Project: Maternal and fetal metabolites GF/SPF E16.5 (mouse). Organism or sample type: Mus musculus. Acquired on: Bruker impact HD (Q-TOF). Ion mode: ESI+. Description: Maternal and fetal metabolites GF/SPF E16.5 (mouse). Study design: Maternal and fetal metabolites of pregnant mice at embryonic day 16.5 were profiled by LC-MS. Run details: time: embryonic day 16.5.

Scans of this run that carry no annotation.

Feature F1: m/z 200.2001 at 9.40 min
200.200|10000 177.979|1938 159.967|1388 175.984|1190 84.079|1101 164.938|1079 157.968|991 141.985|859 158.012|749 182.961|749 177.959|683 126.968|661 148.964|573 116.999|551

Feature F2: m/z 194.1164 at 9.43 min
194.119|10000 135.044|2896 171.984|1105 170.945|1075 152.085|1045 179.122|985 165.006|895 169.949|895 130.999|687 187.984|627 87.046|537 152.936|508 165.925|508 161.848|478

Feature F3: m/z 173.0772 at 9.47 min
173.078|10000 142.954|1428 149.934|1077 163.974|725 158.940|637 132.948|615 131.927|505

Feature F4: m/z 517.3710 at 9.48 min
517.369|10000 514.310|880 465.748|833 367.861|710 232.075|617 410.012|587 433.823|587 238.895|555 236.936|540 495.060|509 472.809|494 136.064|463 354.074|463 428.943|432

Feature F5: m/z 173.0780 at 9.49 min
173.078|10000 131.931|3865 149.961|1753 133.921|1591 85.104|1299 142.953|1299 167.965|974 137.965|876 130.992|844 150.954|812 132.956|746 130.057|682 149.941|682 133.962|617

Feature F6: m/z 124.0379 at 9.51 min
124.038|10000 80.048|176 116.967|131 84.960|116 106.027|111 115.964|101 90.947|86 113.956|70

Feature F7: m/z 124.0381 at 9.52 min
124.038|10000 115.963|328 113.960|279 80.047|180 101.949|173 101.007|130 113.945|130 114.965|124

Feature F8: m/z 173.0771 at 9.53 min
173.080|10000 158.975|981 130.931|736 131.925|706 150.943|552 155.975|491 116.895|399

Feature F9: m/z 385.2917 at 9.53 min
385.288|10000 85.028|1189 218.957|1128 351.416|945 82.942|915 366.755|915 344.854|884 288.832|854 340.958|854 115.964|823 372.284|823 135.003|793 336.218|793 123.040|762

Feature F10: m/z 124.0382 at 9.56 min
124.038|10000 80.050|508 119.967|223 115.963|217 78.034|188 96.044|183 116.971|137 113.958|131

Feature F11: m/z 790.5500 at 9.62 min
184.072|10000 605.550|4519 787.604|2415 606.551|1976 790.551|1476 786.607|1382 788.625|1302 649.518|1000 185.078|688 603.533|670 788.528|623 650.525|609 604.543|429 341.302|378

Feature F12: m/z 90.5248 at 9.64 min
88.004|10000 87.003|8779 77.999|8682 79.018|2766 78.999|2283 88.021|2219 88.994|804

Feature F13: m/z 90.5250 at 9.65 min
87.003|10000 88.003|6558 77.998|3022 88.023|1581 78.998|1534 79.018|1488

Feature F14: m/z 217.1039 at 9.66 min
217.103|10000 133.929|2795 174.957|2236 192.976|1086 163.106|1053 140.012|1020 174.995|954 116.961|921 212.949|921 127.115|855 192.921|789 171.950|658 115.964|625 176.917|625

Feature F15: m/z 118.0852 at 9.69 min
118.084|10000 94.943|549 76.931|504

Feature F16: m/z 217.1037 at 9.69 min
217.103|10000 133.930|2930 135.926|2603 132.957|1183 173.960|1095 213.105|1006 80.948|740 110.919|740 117.980|710 153.937|710 142.953|681 133.967|651 203.890|651 151.932|503

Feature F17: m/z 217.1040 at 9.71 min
217.104|10000 133.928|3291 135.926|1953 174.964|1620 184.066|848 151.941|745 131.950|720 177.997|720 134.930|643 175.964|643 138.968|617 189.020|617 115.956|540

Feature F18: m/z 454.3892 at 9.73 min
454.391|10000 85.026|1183 184.074|924 414.771|811 163.020|794 241.974|778 306.085|713 411.791|616 373.041|535 423.923|535 239.236|518 409.232|518 412.228|518 360.984|502

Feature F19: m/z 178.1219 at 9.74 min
178.120|10000 135.922|1335 119.047|1011 176.027|939 140.998|867 137.965|578

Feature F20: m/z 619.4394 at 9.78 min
619.437|10000 184.074|264 616.505|226 417.253|201 600.454|168 511.074|159 617.382|151 232.756|147 522.679|142 328.133|138 465.244|138 570.719|138 576.659|138 314.744|134

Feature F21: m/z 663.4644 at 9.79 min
663.465|10000 660.425|747 642.140|726 596.623|685 628.375|685 557.156|643 660.518|643 279.012|602 526.068|581 177.023|560 184.072|540 294.070|540 538.806|540 478.257|519

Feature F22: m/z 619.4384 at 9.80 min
619.439|10000 439.340|523 420.776|318 351.967|311 515.446|311 455.985|297 478.331|247 531.461|247 435.195|226 99.040|219 165.947|212 364.097|212 247.929|198 531.809|191

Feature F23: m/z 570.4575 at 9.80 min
570.457|10000 133.086|4514 371.226|3184 553.439|793 372.232|652 89.060|601 90.060|576 442.468|576 184.988|499 554.434|448 566.919|422 382.007|409 418.275|384 519.522|384

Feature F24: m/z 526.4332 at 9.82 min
526.431|10000 327.200|5752 133.085|4153 509.399|1521 89.057|1333 510.403|807 328.193|562 411.031|526 210.877|479 239.145|479 184.080|421 462.767|421 341.308|398 459.981|398

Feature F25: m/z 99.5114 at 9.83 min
88.003|10000 97.009|8418 77.999|5840 98.003|5645 87.003|3267 78.998|2377 97.102|2178 74.933|1584

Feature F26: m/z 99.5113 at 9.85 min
88.003|10000 97.009|7266 78.996|4103 83.998|2821 88.021|2821 77.998|2223 89.009|2136

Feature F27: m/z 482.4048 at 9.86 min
283.174|10000 482.406|4407 465.367|2031 459.227|1954 89.060|1840 177.108|1571 283.107|1494 88.037|1379 273.147|1342 364.962|1342 480.377|1226 161.962|1188 188.945|1188 467.399|1188

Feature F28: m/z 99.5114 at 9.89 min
88.002|10000 98.005|3909 79.996|3794 84.993|3794 97.009|3679 92.950|3219 92.937|2069

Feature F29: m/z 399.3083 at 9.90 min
399.306|10000 184.069|2264 389.256|1362 372.246|825 311.296|748 300.258|710 313.297|672 155.007|634 182.110|634 94.063|595 339.109|595 369.918|595 98.060|576 136.058|576

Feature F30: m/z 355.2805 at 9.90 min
355.279|10000 264.263|1226 87.056|817 295.285|688 328.883|688 349.320|645 294.829|581 103.052|559 298.998|538 131.042|516 353.166|495 211.985|452 298.142|452 165.067|409

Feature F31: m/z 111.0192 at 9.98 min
88.005|10000 97.008|5840 100.013|5063 77.997|4316 109.017|4099 78.998|3945 87.003|3945 106.015|3945 99.012|3074 98.011|1925 111.019|1553 79.017|1305 83.997|1211 94.004|1180

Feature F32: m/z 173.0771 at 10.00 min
173.076|10000 133.929|1824 113.963|1530 125.963|1088 149.933|1088 149.963|1000 157.087|853 131.931|823 153.955|706 154.936|559 151.066|471

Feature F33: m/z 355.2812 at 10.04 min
355.281|10000 255.135|1434 252.873|1315 261.885|1274 331.301|1195 147.100|1036 136.060|956 353.223|916 146.936|876 238.925|837 99.061|797 133.062|797 289.014|797 290.855|797

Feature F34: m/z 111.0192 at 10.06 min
78.998|10000 88.004|9712 87.004|8989 97.009|8027 100.011|7837 83.996|6538 111.021|3511 109.017|3413 91.006|3174 77.999|1923 92.003|1779 99.009|1682 89.000|1635 82.998|1250

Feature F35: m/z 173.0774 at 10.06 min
173.078|10000 145.962|1401 159.104|1362 102.113|1245 149.940|1168 130.063|1089 154.965|934 128.105|817 131.958|817

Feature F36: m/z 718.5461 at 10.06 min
184.072|10000 577.521|8149 578.518|3223 718.537|1865 579.531|1060 340.158|550 376.927|497 518.773|483 602.969|470 657.724|470 676.320|470 527.496|456 568.812|456 715.546|456

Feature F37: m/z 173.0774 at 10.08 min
173.080|10000 131.921|1489 149.958|1036 160.103|1036 143.958|809 142.962|679 125.059|615 135.928|518 149.931|518 133.926|453 130.964|421

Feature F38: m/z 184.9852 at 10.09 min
143.956|10000 161.968|7407 117.980|3250 142.976|2695 127.975|2393 145.952|1108 126.960|1058 84.962|957 119.973|957 144.091|957 156.058|856 99.047|831 76.934|806 120.045|806

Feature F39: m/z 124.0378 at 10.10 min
124.038|10000 113.962|348 115.966|263 106.023|203 101.950|195 112.900|195 107.060|136

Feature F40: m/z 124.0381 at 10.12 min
124.039|10000 115.963|739 114.011|263 80.047|195 116.967|185 113.962|175

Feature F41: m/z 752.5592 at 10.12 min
184.072|10000 389.309|7466 752.565|6152 364.265|3486 390.304|3223 749.600|1743 124.998|1677 135.115|1677 577.477|1578 391.311|1481 81.068|1448 611.549|1415 449.781|1382 577.517|1382

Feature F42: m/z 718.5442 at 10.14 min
184.073|10000 577.521|4607 578.530|1511 716.509|614 265.247|491 552.920|454 715.415|442 534.702|430 113.132|418 387.833|418 104.108|393 126.860|393 242.844|393 511.862|393

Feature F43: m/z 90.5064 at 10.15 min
88.004|10000 87.003|3098 77.997|866 83.994|656

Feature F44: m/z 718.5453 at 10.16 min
184.072|10000 577.520|7930 578.523|2139 716.549|1234 177.115|1020 185.081|921 149.129|872 89.059|789 577.422|724 716.502|707 124.996|658 133.087|592 579.534|576 87.045|526

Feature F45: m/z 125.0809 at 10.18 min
116.978|10000 102.970|9677 106.029|9677 118.964|9031 108.043|8385

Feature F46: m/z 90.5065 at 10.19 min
87.002|10000 88.002|8101 78.998|5337 83.998|4724 77.998|1902 80.993|1533

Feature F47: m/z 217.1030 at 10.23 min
217.102|10000 176.950|1879 133.927|1827 192.972|1066 135.922|787 151.974|584 151.938|558 132.890|457 174.967|432 213.010|355

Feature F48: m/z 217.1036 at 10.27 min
217.103|10000 184.118|1821 176.956|1672 133.928|1636 174.961|1525 140.071|1190 148.095|1190 151.948|1115 116.105|967 108.046|930 132.953|892 80.948|855 164.097|818 215.250|781

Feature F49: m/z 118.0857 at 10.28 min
118.086|10000 74.936|916 104.937|618

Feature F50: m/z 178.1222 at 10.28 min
178.120|10000 135.928|1921 119.050|1268 123.041|616 159.964|578 153.932|485 136.868|373 136.925|317

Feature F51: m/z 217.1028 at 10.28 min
217.104|10000 133.930|2783 115.955|978 176.950|856 181.023|856 134.932|734 210.896|734 140.997|673 153.941|642 176.975|612 174.948|551

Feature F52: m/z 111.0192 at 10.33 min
88.003|10000 97.009|9165 87.004|5059 100.011|3679 79.000|2413 109.017|2213 83.996|1868 89.002|1840 111.022|1753 91.006|1581 106.012|1407 88.022|1379 98.018|1265 101.047|1178

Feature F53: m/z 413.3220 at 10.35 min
413.322|10000 391.749|1036 319.196|643 163.020|589 371.279|414 126.067|382 136.930|371 362.767|349 363.259|349 404.897|349 159.114|338 339.234|338 272.939|327 393.716|305

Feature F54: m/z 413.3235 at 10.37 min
413.324|10000 346.204|1192 339.219|1154 372.266|1096 401.259|1000 319.191|981 393.277|846 391.761|789 400.755|789 331.228|750 266.854|712 392.148|712 345.211|692 392.279|635

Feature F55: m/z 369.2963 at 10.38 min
369.300|10000 220.838|835 331.888|575 220.093|557 175.133|482 184.989|482 362.257|464 222.117|445 195.957|408 241.044|408 258.044|408 362.768|408 239.971|371 345.863|371

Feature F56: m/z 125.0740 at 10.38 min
116.969|10000 115.961|9034 118.971|6127 80.047|4032 117.030|2580 102.953|1935

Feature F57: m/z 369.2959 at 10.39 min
369.295|10000 343.966|667 147.117|632 215.067|614 362.261|597 219.174|544 162.951|526 319.283|526 133.915|509 226.894|491 285.789|491 230.088|474 93.070|421 266.768|403

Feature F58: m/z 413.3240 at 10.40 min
413.323|10000 319.198|3088 392.258|2421 391.765|1685 83.082|1578 360.656|1438 184.078|1404 339.232|1228 305.020|1193 370.306|1158 401.255|1158 167.107|1123 357.237|1123 337.207|1053

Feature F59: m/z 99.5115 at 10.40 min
97.009|10000 88.004|2556 92.999|1553 82.994|1096 74.935|594

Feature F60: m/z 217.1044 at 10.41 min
217.105|10000 174.958|2000 194.982|1622 176.947|1584 128.986|1019 200.201|792 151.938|717 175.093|679 135.944|641 175.020|566 126.966|528

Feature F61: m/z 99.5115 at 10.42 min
97.011|10000 88.003|5630 93.003|2715 87.004|1987 77.997|1589 98.007|1523

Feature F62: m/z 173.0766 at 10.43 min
173.077|10000 133.926|1940 150.973|1033 156.060|706 131.930|529 156.100|479

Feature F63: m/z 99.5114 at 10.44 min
97.009|10000 88.002|4932 83.998|4653 78.991|2568 93.001|2222 87.004|2153 89.004|2014

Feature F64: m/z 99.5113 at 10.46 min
88.003|10000 97.009|6641 89.001|4297 96.007|3672 90.010|2812 97.999|2422 79.000|2266

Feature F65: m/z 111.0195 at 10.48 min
88.004|10000 78.999|7349 97.009|6245 100.012|5664 106.016|3721 109.019|2654 98.004|2427 89.003|2362 99.009|2103 83.994|1877 88.024|1133 92.999|1036 101.009|1036 91.008|1003

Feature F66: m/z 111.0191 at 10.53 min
97.010|10000 88.004|9668 106.015|3203 78.998|2991 83.997|2507 100.011|1752 101.002|1088 107.009|1057 109.017|1027 87.003|936 93.000|906 98.000|876 89.002|786

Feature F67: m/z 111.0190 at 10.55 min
97.009|10000 88.003|6362 78.997|5371 100.012|3635 83.995|3018 88.021|2479 87.004|2438 92.999|2107 102.947|1528 109.012|1281 101.016|1157 77.995|1033 100.943|1033 98.010|950

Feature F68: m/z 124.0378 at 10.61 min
124.039|10000 100.032|551 106.027|480 113.966|480 80.049|427 116.975|409 78.034|338

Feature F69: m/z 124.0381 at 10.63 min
124.038|10000 91.017|421

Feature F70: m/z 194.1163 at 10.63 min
194.115|10000 135.044|6523 151.093|1858 80.950|1621 90.957|1186 126.055|1067 155.976|948 116.956|909 188.020|593

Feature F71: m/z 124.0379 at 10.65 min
124.038|10000 115.962|1102 113.967|523 80.047|413 81.054|413 116.971|207

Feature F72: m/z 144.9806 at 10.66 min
144.984|10000 131.960|7285 121.964|6431 127.972|2428 104.052|1809 122.970|1381 118.974|857 123.963|524

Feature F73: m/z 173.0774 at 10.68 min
173.077|10000 133.932|954 112.942|789 97.988|625 130.062|461

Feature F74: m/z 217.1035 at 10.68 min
217.105|10000 135.928|1691 133.925|1465 158.129|986 99.116|732 176.096|704 193.956|648 195.867|591 151.939|535

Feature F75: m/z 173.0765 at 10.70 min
173.077|10000 140.948|1027 130.061|912 159.954|912 99.082|798 149.976|646

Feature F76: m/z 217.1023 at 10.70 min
217.103|10000 135.926|1246 172.974|1054 74.929|703 194.996|703 174.965|671 138.136|607 118.085|575 175.955|543

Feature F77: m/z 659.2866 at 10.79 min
659.291|10000 314.033|1111 598.680|1084 639.324|948 413.458|894 252.259|813 430.198|813 473.253|813 241.072|786 295.198|732 375.197|732 425.918|732 265.248|704 265.106|677

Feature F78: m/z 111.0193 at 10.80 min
88.004|10000 97.008|6514 100.013|6377 78.998|2734 106.010|2346 83.997|2233 109.018|2096 98.002|1891 91.006|1458 97.025|1093 78.000|615

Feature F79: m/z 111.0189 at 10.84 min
97.007|10000 88.004|9907 106.013|6162 78.998|5830 100.013|3838 89.000|2891 97.999|2559 80.001|2085 77.997|1659 101.009|1611 91.008|1564 83.999|1470 92.986|1470 109.020|1470

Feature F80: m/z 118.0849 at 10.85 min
118.085|10000 100.031|612 83.050|527

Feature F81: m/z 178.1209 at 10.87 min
178.122|10000 153.933|1625 119.046|924 135.914|700 137.922|672 159.967|504

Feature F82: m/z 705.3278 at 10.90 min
184.073|10000 705.332|1514 703.574|1333 185.077|817 125.000|388

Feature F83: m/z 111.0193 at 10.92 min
88.003|10000 78.998|7983 97.009|4980 83.994|2181 89.003|1522 98.003|1482 79.996|1399 96.966|1193 83.978|1029 81.054|741 106.937|576

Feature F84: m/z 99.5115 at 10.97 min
88.003|10000 97.009|3870 87.006|2700 78.998|2554 91.007|1898 98.005|1898

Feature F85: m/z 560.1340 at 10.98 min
560.134|10000 357.067|2210 375.094|1696 373.102|1309 312.844|1030 374.097|987 225.067|837 372.097|772 299.052|751 389.701|751 282.045|729 392.764|708 512.762|622 267.130|601

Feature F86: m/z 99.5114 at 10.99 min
88.005|10000 97.009|7617 98.007|5620 87.002|3047 93.002|2666 88.998|2000 83.994|1809

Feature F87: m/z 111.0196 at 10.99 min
88.004|10000 100.011|6895 97.007|3728 78.997|2683 109.016|2231 89.001|1836 98.001|1780 106.013|1780 98.995|1412 79.995|1017 91.006|961 100.138|734 99.866|311

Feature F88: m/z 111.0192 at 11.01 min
97.009|10000 88.004|9644 79.001|6978 83.995|6089 100.012|5913 106.017|2222 97.997|1823 95.006|1689 91.004|1422 87.007|1333 98.916|1155 94.878|1111 99.889|933 108.117|889

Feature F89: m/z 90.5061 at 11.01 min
88.003|10000 79.000|4905

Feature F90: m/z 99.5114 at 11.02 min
88.004|10000 89.001|4158 98.004|2891 97.007|2529 83.995|2469 78.998|1989 78.977|1927 74.936|1385

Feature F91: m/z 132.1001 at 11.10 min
86.096|10000 132.101|6641 111.017|1978 121.964|1381 126.962|1045 90.977|970 115.956|784 98.006|746 102.049|410
